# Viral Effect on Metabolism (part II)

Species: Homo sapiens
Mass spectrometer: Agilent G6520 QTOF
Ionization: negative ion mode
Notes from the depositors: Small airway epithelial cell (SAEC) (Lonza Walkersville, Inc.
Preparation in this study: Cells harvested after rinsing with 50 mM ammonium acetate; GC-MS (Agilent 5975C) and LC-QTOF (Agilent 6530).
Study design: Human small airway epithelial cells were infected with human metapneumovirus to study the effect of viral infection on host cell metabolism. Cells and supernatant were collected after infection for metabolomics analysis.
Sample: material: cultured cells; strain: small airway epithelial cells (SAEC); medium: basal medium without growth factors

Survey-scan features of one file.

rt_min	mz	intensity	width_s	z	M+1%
17.82	191.020	2.9e4	11	1	7
17.82	116.026	9.1e3	11	-	-
17.82	422.086	5.2e3	11	1	23
17.92	742.067	4.6e3	11	1	27
17.97	616.981	5.2e3	11	1	21
17.99	579.026	5.4e4	11	1	19
17.99	601.007	8.5e3	10	1	20
17.99	402.994	4.5e3	12	-	-
18.15	184.986	5.0e3	11	-	-
18.34	434.297	6.0e3	408	-	-
18.60	402.994	5.2e3	11	-	-
18.70	463.978	5.3e3	12	-	-
18.72	426.021	7.1e4	11	1	14
18.72	441.040	1.1e4	11	-	-
18.72	448.002	1.0e4	11	1	13
18.87	408.281	4.5e3	385	-	-
19.25	368.999	4.2e3	10	1	15
19.27	320.062	6.4e4	10	1	14
19.27	302.051	3.8e4	10	1	12
19.27	342.043	1.5e4	10	1	15
19.27	358.017	8.6e3	10	1	14
19.27	240.051	8.4e3	10	-	-
19.29	216.052	4.2e3	10	-	-
19.37	338.988	4.8e4	11	1	8
19.37	360.970	9.6e3	11	1	10
19.37	376.944	5.3e3	12	1	11
19.50	442.016	9.0e3	11	1	16
19.75	481.975	2.2e4	10	-	-
19.77	503.953	5.5e3	11	-	-
19.87	482.961	2.4e4	13	-	-
19.87	504.937	6.9e3	12	-	-
19.99	529.958	5.8e3	31	-	-
20.00	587.973	5.8e3	29	1	30
20.02	263.475	4.8e3	27	-	-
20.04	549.945	6.9e3	33	-	-
20.04	134.047	4.2e3	26	-	-
20.05	516.973	5.0e3	23	2	38
20.07	505.987	1.5e5	33	1	14
20.09	527.963	4.7e4	32	1	23
20.10	426.021	1.6e4	34	1	15
20.12	543.942	1.3e4	34	1	16
20.18	565.926	5.7e3	35	-	-
20.60	1033.986	9.2e3	4	1	21
21.12	521.982	3.7e4	15	1	14
21.12	442.016	4.5e3	15	1	16
21.13	543.957	1.2e4	15	1	21
22.25	264.952	6.0e3	11	-	-
22.27	210.918	4.1e3	75	-	-
23.97	335.901	4.4e3	259	-	-
24.08	208.935	4.4e3	269	-	-
24.27	258.921	9.6e3	341	-	-
24.33	337.898	4.4e3	257	-	-
24.48	286.912	4.4e3	254	-	-
24.52	474.841	4.2e3	225	-	-
24.55	982.993	3.5e4	4	1	21
24.55	805.985	2.9e4	801	1	17
24.55	1033.988	1.5e4	4	1	23
24.55	966.000	1.5e4	499	-	-
24.55	1040.038	1.0e4	4	1	27
24.55	955.972	7.6e3	4	-	-
24.55	1176.235	6.5e3	4	1	37
24.55	996.010	6.2e3	4	1	22
24.55	968.001	3.9e3	5	1	28
24.57	980.017	3.2e5	889	1	21
24.57	880.022	6.0e3	889	-	-
24.78	210.920	4.2e3	251	-	-
24.93	194.939	6.6e3	371	-	-
24.98	336.898	1.6e4	280	-	-
25.02	396.864	7.5e3	241	-	-
25.27	116.962	4.8e3	522	-	-
25.78	233.924	4.1e3	242	-	-
25.88	247.053	4.0e3	26	-	-
26.12	310.901	5.2e3	239	-	-
26.18	292.891	1.2e4	232	-	-
26.30	247.055	4.3e3	357	-	-
26.47	232.924	2.5e4	299	-	-
26.62	174.956	8.6e3	365	-	-
26.62	155.947	7.7e3	247	-	-
26.63	154.947	5.9e4	362	-	-
26.63	136.937	1.7e4	313	-	-
26.63	173.958	1.0e4	341	-	-
26.65	172.958	9.5e4	354	-	-
26.67	156.947	5.5e3	301	-	-
26.67	271.030	4.6e3	186	-	-
26.77	285.047	1.0e4	343	-	-
26.78	318.262	4.3e3	35	1	20
26.80	315.254	5.0e3	10	-	-
26.82	407.280	2.5e4	44	-	-
26.83	433.296	3.8e4	46	1	30
26.83	275.221	2.3e4	40	1	16
26.83	235.182	6.1e3	44	-	-
26.83	476.335	5.9e3	44	-	-
26.83	599.378	4.0e3	49	-	-
26.85	280.984	7.9e3	21	-	-
26.85	230.989	5.0e3	157	-	-
26.87	390.254	8.3e3	55	-	-
26.87	408.282	6.8e3	47	-	-
26.87	607.384	5.8e3	105	-	-
26.87	609.351	4.5e3	46	1	47
26.87	591.335	4.4e3	45	1	60
26.88	449.290	6.2e3	57	-	-
26.88	447.275	5.6e3	73	-	-
26.90	330.984	8.0e3	20	-	-
26.90	435.286	6.2e3	48	-	-
26.90	473.282	4.4e3	51	-	-
26.92	394.975	5.0e3	10	-	-
26.93	581.368	1.2e4	65	1	40
26.93	380.976	5.3e3	11	-	-
26.93	459.310	5.2e3	54	-	-
26.93	461.294	5.0e3	41	1	36
26.95	416.269	6.1e3	99	-	-
26.98	253.072	3.8e3	19	-	-
27.00	265.149	3.3e4	11	1	13
27.00	255.233	2.7e4	215	1	19
27.00	281.249	8.7e3	12	1	15
27.05	293.180	1.3e4	8	1	16
27.05	227.203	5.4e3	15	1	20
27.07	248.973	7.9e4	28	-	-
27.10	321.208	3.8e3	9	-	-
27.22	253.021	1.0e4	185	-	-
27.28	175.044	1.8e5	236	1	12
27.53	177.043	8.7e3	233	-	-
28.08	249.026	5.8e3	35	-	-
28.48	283.264	1.6e4	213	-	-
28.50	141.017	6.1e3	213	-	-
28.50	120.037	3.8e3	175	-	-
28.90	982.993	3.0e4	106	1	19
28.90	1033.988	7.4e3	174	1	22
28.90	996.011	5.0e3	159	1	27
28.90	1176.235	4.4e3	161	1	35
28.93	249.026	6.3e3	38	-	-
29.00	253.072	5.0e3	212	-	-
29.17	207.070	7.8e4	237	-	-
29.40	325.020	4.7e3	202	-	-
29.47	193.054	8.1e3	218	-	-
29.53	249.024	6.6e3	37	-	-
29.57	208.072	1.1e4	234	-	-
30.12	119.036	4.8e4	801	-	-
30.12	249.027	6.7e3	55	-	-
30.15	966.996	2.3e4	162	1	23
30.15	249.025	6.6e3	20	-	-
30.17	705.991	5.1e3	889	-	-
30.20	233.046	8.9e3	201	-	-
30.20	59.015	4.8e3	218	-	-
30.20	209.069	4.4e3	223	-	-
30.38	154.958	1.4e4	5	-	-
30.38	233.059	9.9e3	5	-	-
30.38	249.040	6.7e3	5	-	-
30.38	285.059	6.6e3	5	1	23
30.40	175.055	1.7e5	5	-	-
30.42	207.082	8.4e4	5	-	-
30.42	193.066	8.6e3	5	1	13
30.42	265.161	4.5e3	5	-	-
30.52	249.027	6.8e3	34	-	-
32.68	249.027	7.3e3	122	1	13
33.87	249.024	7.0e3	14	-	-
33.97	249.027	7.6e3	62	-	-
34.53	249.027	7.1e3	30	-	-
